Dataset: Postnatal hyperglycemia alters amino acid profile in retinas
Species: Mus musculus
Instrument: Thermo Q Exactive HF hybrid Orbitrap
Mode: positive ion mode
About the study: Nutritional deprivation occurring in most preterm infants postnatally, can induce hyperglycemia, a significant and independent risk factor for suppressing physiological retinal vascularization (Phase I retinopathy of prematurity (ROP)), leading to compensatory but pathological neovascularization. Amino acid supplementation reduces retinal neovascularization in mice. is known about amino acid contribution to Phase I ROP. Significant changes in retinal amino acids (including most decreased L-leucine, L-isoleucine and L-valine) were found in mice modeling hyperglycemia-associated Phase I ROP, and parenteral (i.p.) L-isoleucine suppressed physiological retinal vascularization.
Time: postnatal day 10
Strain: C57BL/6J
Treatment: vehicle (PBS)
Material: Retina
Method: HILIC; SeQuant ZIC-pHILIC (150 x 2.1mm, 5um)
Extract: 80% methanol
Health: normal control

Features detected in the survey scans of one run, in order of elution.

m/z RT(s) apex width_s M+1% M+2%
90.0919 672 3.5e5 19 - -
90.0712 672 2.9e5 27 - -
251.0693 672 2.5e5 12 - -
507.1205 672 1.2e5 12 - -
367.1496 673 2.6e5 19 - -
465.0986 673 1.9e5 9 - -
118.0795 673 1.9e5 15 - -
190.1184 673 1.7e5 13 - -
473.1198 673 1.4e5 13 - -
444.0951 673 1.3e5 6 - -
427.0685 675 2.1e5 10 - -
252.1437 675 2.0e5 11 - -
233.0764 675 1.1e5 8 - -
552.0834 676 2.5e5 10 - -
126.0989 676 2.4e5 13 - -
157.0736 676 1.6e5 21 - -
273.0181 676 1.2e5 18 - -
226.1971 676 9.0e4 15 - -
236.0447 676 8.4e4 12 - -
252.0354 678 4.0e5 16 - -
92.0170 678 3.1e5 8 - -
251.1075 678 3.0e5 14 - -
360.0560 678 2.1e5 16 - -
146.9516 678 1.1e5 19 - -
698.0975 678 7.7e4 12 - -
398.0328 680 2.8e5 19 - -
735.1005 680 2.5e5 13 - -
768.1215 680 2.4e5 12 30 -
523.0477 680 2.2e5 20 - -
808.1495 680 1.2e5 9 - -
829.1385 680 1.1e5 9 - -
74.0607 680 9.7e4 8 - -
308.1877 680 9.2e4 21 - -
312.0521 680 5.8e4 11 - -
683.1355 682 3.7e5 14 - -
876.1107 682 3.0e5 11 - -
179.0482 682 2.0e5 18 - -
558.1200 682 1.8e5 14 - -
146.5841 682 1.8e5 17 - -
237.0372 682 1.7e5 14 - -
110.0068 682 1.6e5 15 - -
147.5677 682 1.4e5 22 - -
127.9916 682 1.3e5 19 - -
147.0523 682 1.2e5 17 - -
222.8003 682 1.1e5 20 - -
860.1152 682 1.1e5 9 - -
125.6340 682 1.1e5 9 - -
198.0887 682 1.1e5 10 - -
115.4035 682 6.4e4 12 - -
92.0170 684 3.0e5 7 - -
130.1032 684 2.1e5 21 - -
394.0753 684 1.6e5 12 - -
110.0486 684 1.6e5 12 - -
893.1344 684 1.5e5 9 - -
128.0438 684 1.4e5 17 - -
147.1005 684 1.4e5 17 - -
146.5872 684 1.3e5 16 - -
147.2918 684 1.3e5 15 - -
147.1025 684 1.3e5 10 - -
143.0791 684 1.3e5 18 - -
146.1245 684 1.2e5 12 - -
187.0380 684 1.0e5 16 - -
167.0872 684 9.8e4 11 - -
454.0937 684 8.4e4 12 - -
125.9707 685 2.6e5 19 - -
395.0733 685 2.4e5 14 - -
295.0261 685 1.5e5 15 - -
506.1254 685 1.3e5 13 - -
125.9195 685 1.3e5 18 - -
230.1398 685 1.1e5 126 - -
279.2501 685 1.0e5 12 - -
171.1165 685 9.5e4 14 - -
878.1060 685 8.6e4 10 - -
772.1503 687 3.4e5 15 23 45
125.9446 687 2.9e5 15 - -
358.1636 687 2.4e5 19 - -
897.1632 687 1.5e5 14 - -
112.0396 687 9.3e4 17 - -
101.0897 687 5.5e4 9 - -
147.1107 688 2.0e5 6 - -
191.0659 688 1.8e5 21 - -
543.1747 688 1.5e5 13 - -
85.0421 688 8.9e4 21 - -
147.1737 690 4.1e5 15 - -
169.0582 690 3.6e5 15 - -
146.9479 690 2.0e5 16 - -
147.0978 690 1.3e5 18 - -
216.0628 691 2.0e5 14 - -
288.0742 691 1.9e5 17 - -
525.0998 691 1.3e5 10 - -
648.1198 693 2.0e5 11 - -
398.0893 693 1.6e5 12 - -
125.0712 693 1.3e5 34 - -
773.1335 693 1.0e5 9 - -
147.5709 693 9.9e4 9 - -
384.1147 694 3.3e5 14 - -
258.0751 694 1.1e5 17 - -
175.0712 696 4.0e5 13 - -
361.1825 696 2.8e5 15 - -
84.0590 697 3.4e5 27 - -
